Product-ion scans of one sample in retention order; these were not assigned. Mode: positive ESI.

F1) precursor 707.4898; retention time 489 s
mass/charge = 55.030 116.071 366.300 439.203 495.266 551.328 607.391
relative abundance = 0.062 0.023 0.071 0.161 1.000 0.477 0.105

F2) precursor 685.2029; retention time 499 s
mass/charge = 73.048 91.058 149.045 167.056 225.043 239.095 240.096 285.010 299.062 355.070 359.028 360.029 361.026 418.995
relative abundance = 0.210 0.698 0.070 0.411 0.312 0.451 0.085 0.230 0.198 0.199 1.000 0.326 0.126 0.085

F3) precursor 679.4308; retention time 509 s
mass/charge = 57.071 70.066 115.087 259.074 399.118 455.180 456.183 495.266 511.243 512.246 551.329
relative abundance = 0.036 0.045 0.243 0.022 0.104 0.476 0.091 0.061 1.000 0.234 0.023

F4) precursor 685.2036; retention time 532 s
mass/charge = 91.058 114.074 118.050 167.056 225.043 239.095 240.095 285.010 299.062 355.070 359.028 360.029 361.026 418.995
relative abundance = 0.812 0.110 0.169 0.414 0.345 0.459 0.101 0.190 0.229 0.178 1.000 0.319 0.133 0.089

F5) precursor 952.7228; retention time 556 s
mass/charge = 81.070 99.081 109.065 137.096 165.127 235.169 263.201 264.204 291.232 292.235 319.227 329.248 347.258
relative abundance = 0.023 0.021 0.027 0.076 0.100 0.080 0.432 0.041 1.000 0.120 0.044 0.029 0.103

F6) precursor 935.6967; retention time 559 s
mass/charge = 81.070 95.086 99.081 109.065 137.096 165.127 235.169 263.201 264.204 291.232 292.235 319.227 329.247 347.258
relative abundance = 0.029 0.030 0.029 0.045 0.112 0.163 0.109 0.443 0.053 1.000 0.126 0.034 0.030 0.070

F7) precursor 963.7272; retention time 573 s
mass/charge = 81.070 99.081 109.065 165.127 235.169 291.232 292.235 329.247 347.258
relative abundance = 0.021 0.029 0.042 0.164 0.109 1.000 0.129 0.031 0.088

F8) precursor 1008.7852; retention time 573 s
mass/charge = 109.065 165.127 235.169 291.232 292.235 329.247 347.258
relative abundance = 0.022 0.097 0.074 1.000 0.127 0.038 0.110

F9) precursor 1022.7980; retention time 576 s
mass/charge = 91.058 109.065 165.128 167.056 225.043 235.169 239.095 291.232 292.235 299.061 329.247 347.258 355.069 359.029
relative abundance = 0.084 0.033 0.098 0.072 0.031 0.076 0.064 1.000 0.123 0.082 0.034 0.117 0.045 0.051

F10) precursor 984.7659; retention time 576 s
mass/charge = 98.107 99.081 109.065 165.128 235.169 291.232 292.235 293.238 329.247 331.224 347.258 655.493 677.475
relative abundance = 0.030 0.032 0.021 0.107 0.075 1.000 0.159 0.073 0.095 0.162 0.335 0.058 0.865

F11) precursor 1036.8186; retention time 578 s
mass/charge = 74.061 74.097 91.058 167.055 225.043 239.095 285.010 291.232 299.062 303.020 344.977 347.258 355.070 359.028
relative abundance = 0.027 1.000 0.117 0.090 0.060 0.101 0.055 0.226 0.137 0.025 0.029 0.030 0.052 0.084

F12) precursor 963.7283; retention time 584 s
mass/charge = 81.070 99.081 109.065 165.127 235.169 291.232 292.235 329.247 347.258
relative abundance = 0.020 0.027 0.045 0.163 0.117 1.000 0.126 0.029 0.081

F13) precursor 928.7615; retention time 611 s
mass/charge = 69.034 71.086 81.071 83.086 95.086 109.065 155.070 165.128 184.073 235.169 291.232 292.235 329.247 347.258
relative abundance = 0.037 0.031 0.025 0.022 0.040 0.022 0.032 0.087 0.064 0.071 1.000 0.128 0.036 0.126

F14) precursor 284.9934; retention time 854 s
mass/charge = 62.982 80.948 82.945 90.977 95.086 98.109 104.993 116.966 148.967 149.019 150.022 159.013 268.978 269.978
relative abundance = 0.032 0.120 0.046 0.024 0.021 0.034 0.038 0.049 0.025 1.000 0.029 0.035 0.120 0.024

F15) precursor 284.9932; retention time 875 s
mass/charge = 62.982 80.949 82.946 90.977 95.086 104.993 116.966 148.967 149.019 150.022 159.013 268.979 269.979
relative abundance = 0.041 0.111 0.043 0.021 0.026 0.034 0.047 0.033 1.000 0.040 0.031 0.103 0.026

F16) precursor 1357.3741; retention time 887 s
mass/charge = 167.055 223.063 225.043 239.095 268.978 285.009 286.010 299.061 300.062 303.020 355.069 356.070 359.028 360.028
relative abundance = 0.434 0.209 0.405 0.262 0.138 0.708 0.134 1.000 0.220 0.281 0.738 0.214 0.990 0.267

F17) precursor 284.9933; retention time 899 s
mass/charge = 62.983 80.948 82.946 104.993 107.967 116.966 148.968 149.019 150.022 159.014 268.978
relative abundance = 0.033 0.100 0.040 0.021 0.025 0.040 0.023 1.000 0.036 0.032 0.082

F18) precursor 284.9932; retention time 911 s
mass/charge = 62.982 80.948 82.945 98.104 104.993 107.967 116.966 148.968 149.019 150.022 159.013 241.091 268.978
relative abundance = 0.032 0.111 0.040 0.024 0.024 0.022 0.042 0.026 1.000 0.038 0.032 0.022 0.074

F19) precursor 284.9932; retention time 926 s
mass/charge = 62.983 80.948 82.946 90.977 104.993 107.967 116.966 148.967 149.019 150.022 159.013 268.978
relative abundance = 0.038 0.108 0.046 0.022 0.029 0.025 0.044 0.024 1.000 0.035 0.031 0.053

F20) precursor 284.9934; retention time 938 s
mass/charge = 62.982 80.948 82.945 90.977 98.109 104.993 116.966 148.967 149.018 150.022 159.013 241.091 268.978
relative abundance = 0.049 0.114 0.056 0.022 0.021 0.030 0.048 0.024 1.000 0.039 0.035 0.024 0.043

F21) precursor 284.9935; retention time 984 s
mass/charge = 62.983 80.948 82.946 90.977 104.993 107.967 116.966 148.968 149.019 150.022 159.013 268.977
relative abundance = 0.043 0.111 0.043 0.022 0.028 0.022 0.046 0.029 1.000 0.042 0.031 0.025

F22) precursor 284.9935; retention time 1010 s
mass/charge = 62.983 80.949 82.945 104.993 107.967 116.966 148.967 149.019 150.022 159.013
relative abundance = 0.043 0.116 0.048 0.034 0.022 0.045 0.021 1.000 0.034 0.037

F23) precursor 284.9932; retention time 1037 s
mass/charge = 62.982 80.948 82.946 90.977 104.993 107.967 116.966 149.018 150.022 159.013 241.091
relative abundance = 0.036 0.107 0.048 0.024 0.030 0.021 0.050 1.000 0.036 0.028 0.025

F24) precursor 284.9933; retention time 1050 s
mass/charge = 62.983 80.948 82.945 90.977 104.993 116.966 148.968 149.018 150.022 159.013
relative abundance = 0.030 0.103 0.050 0.021 0.034 0.039 0.024 1.000 0.039 0.030

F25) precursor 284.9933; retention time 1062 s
mass/charge = 62.982 80.948 82.945 95.086 104.993 116.966 149.019 150.022 159.013
relative abundance = 0.040 0.102 0.040 0.020 0.027 0.048 1.000 0.046 0.033

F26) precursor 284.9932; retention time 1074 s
mass/charge = 62.982 80.948 82.945 90.977 104.993 116.966 149.019 150.022 159.013
relative abundance = 0.038 0.101 0.042 0.020 0.040 0.048 1.000 0.044 0.030

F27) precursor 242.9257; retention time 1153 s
mass/charge = 62.982 90.977 106.951 107.967 155.975 177.956 184.980 200.972 215.082 228.090
relative abundance = 0.021 0.424 0.434 1.000 0.031 0.170 0.029 0.030 0.025 0.022

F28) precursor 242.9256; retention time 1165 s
mass/charge = 68.010 72.081 86.097 90.977 106.951 107.967 155.118 155.975 156.983 177.957 200.974 201.139 215.082 226.082
relative abundance = 0.075 0.074 0.041 0.385 0.743 1.000 0.033 0.043 0.029 0.184 0.058 0.036 0.063 0.034

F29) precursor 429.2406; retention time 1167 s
mass/charge = 67.893 70.066 89.060 90.977 91.058 116.071 158.081 158.964 164.920 167.056 226.951 352.285 359.029 370.295
relative abundance = 0.047 0.027 0.034 0.866 0.070 0.141 0.073 1.000 0.057 0.043 0.244 0.039 0.051 0.080

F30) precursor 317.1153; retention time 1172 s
mass/charge = 72.082 90.977 120.004 133.983 134.019 135.003 164.920 180.894 202.977 220.988 221.920 238.897 250.916 266.892
relative abundance = 0.033 0.426 0.124 0.069 0.264 0.145 0.523 1.000 0.034 0.168 0.115 0.072 0.073 0.513

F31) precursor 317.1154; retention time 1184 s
mass/charge = 80.949 90.977 120.003 133.982 134.019 135.003 164.920 180.894 202.978 220.988 238.898 250.916 256.263 266.892
relative abundance = 0.087 0.726 0.203 0.092 0.341 0.285 0.462 0.661 0.116 0.354 0.142 0.259 0.087 1.000

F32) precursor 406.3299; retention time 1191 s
mass/charge = 80.949 82.945 89.060 90.977 96.922 107.967 164.920 176.962 220.934 222.941 278.899 360.323 361.325 406.328
relative abundance = 0.158 0.029 0.076 1.000 0.071 0.067 0.193 0.100 0.024 0.021 0.020 0.612 0.130 0.175

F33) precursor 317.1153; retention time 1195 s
mass/charge = 80.949 90.977 120.003 134.019 135.003 164.920 180.894 202.978 220.988 238.898 250.915 256.263 266.892 270.953
relative abundance = 0.140 1.000 0.147 0.225 0.283 0.251 0.249 0.167 0.543 0.135 0.290 0.146 0.758 0.138

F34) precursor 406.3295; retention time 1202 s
mass/charge = 68.081 80.948 82.945 89.060 90.977 98.107 107.967 164.920 176.962 268.960 290.944 360.323 361.326 406.330
relative abundance = 0.141 0.117 0.025 0.062 1.000 0.065 0.059 0.136 0.113 0.077 0.025 0.316 0.054 0.065

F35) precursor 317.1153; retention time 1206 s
mass/charge = 80.948 90.977 98.106 134.019 135.002 164.920 180.894 190.989 202.978 220.988 250.916 256.262 266.892 270.955
relative abundance = 0.195 1.000 0.133 0.095 0.210 0.146 0.058 0.123 0.111 0.331 0.208 0.107 0.477 0.113

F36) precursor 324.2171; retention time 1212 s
mass/charge = 67.902 80.948 82.946 90.977 98.105 107.967 149.023 164.921 228.923 252.948 258.928 270.905 270.958 314.919
relative abundance = 0.286 1.000 0.033 0.224 0.084 0.083 0.127 0.105 0.040 0.079 0.041 0.033 0.091 0.150

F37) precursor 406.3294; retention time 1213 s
mass/charge = 68.080 80.948 89.060 90.977 98.110 107.967 164.920 176.962 268.960 290.942 358.932 360.323 361.326 406.334
relative abundance = 0.126 0.123 0.066 1.000 0.058 0.050 0.100 0.105 0.080 0.027 0.026 0.330 0.059 0.065

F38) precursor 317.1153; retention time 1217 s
mass/charge = 80.949 82.945 90.977 98.108 135.003 164.920 190.988 214.005 220.988 250.914 251.954 256.263 266.892 270.954
relative abundance = 0.264 0.086 1.000 0.084 0.082 0.191 0.235 0.082 0.339 0.193 0.264 0.203 0.422 0.290

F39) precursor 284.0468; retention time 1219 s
mass/charge = 80.948 89.060 121.065 133.086 164.920 169.095 200.973 206.967 218.983 219.984 232.999 236.955 241.999 268.978
relative abundance = 0.037 0.437 0.037 0.136 0.191 0.057 0.041 0.042 1.000 0.272 0.037 0.061 0.128 0.047

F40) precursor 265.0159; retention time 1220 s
mass/charge = 67.898 67.902 80.948 82.945 122.072 156.998 199.044 207.065 216.935 218.983 219.985 232.999 241.091 242.000
relative abundance = 0.062 0.046 0.083 0.071 0.050 0.046 0.071 0.051 0.036 1.000 0.248 0.053 0.066 0.126

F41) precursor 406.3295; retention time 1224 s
mass/charge = 80.948 82.945 89.060 90.977 98.108 107.967 164.921 176.962 178.959 204.958 220.934 268.961 360.324 361.326
relative abundance = 0.115 0.051 0.038 1.000 0.029 0.028 0.095 0.077 0.033 0.029 0.034 0.058 0.312 0.069

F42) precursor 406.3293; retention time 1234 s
mass/charge = 80.948 82.945 89.060 90.977 98.108 107.967 133.086 164.921 176.962 250.938 268.959 360.323 361.326 406.330
relative abundance = 0.132 0.033 0.081 1.000 0.070 0.044 0.034 0.082 0.089 0.070 0.070 0.387 0.074 0.036

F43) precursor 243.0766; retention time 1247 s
mass/charge = 69.012 84.960 197.992 199.123 200.130 201.139 215.081 216.085 218.984 219.985 226.081 228.089 236.958 243.076
relative abundance = 0.037 0.067 0.076 0.095 0.045 0.243 0.457 0.058 0.175 0.054 0.054 0.129 0.148 1.000

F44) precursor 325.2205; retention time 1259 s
mass/charge = 68.917 80.948 82.946 89.060 90.977 98.985 149.024 164.920 232.927 250.939 252.948 258.927 270.960 274.941
relative abundance = 0.092 1.000 0.117 0.063 0.083 0.202 0.126 0.031 0.065 0.062 0.089 0.029 0.118 0.063

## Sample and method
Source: Mus musculus
Acquired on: Q Exactive Plus
Treatment: imidacloprid
Strain: Neuro-2a
Material: cells
Project: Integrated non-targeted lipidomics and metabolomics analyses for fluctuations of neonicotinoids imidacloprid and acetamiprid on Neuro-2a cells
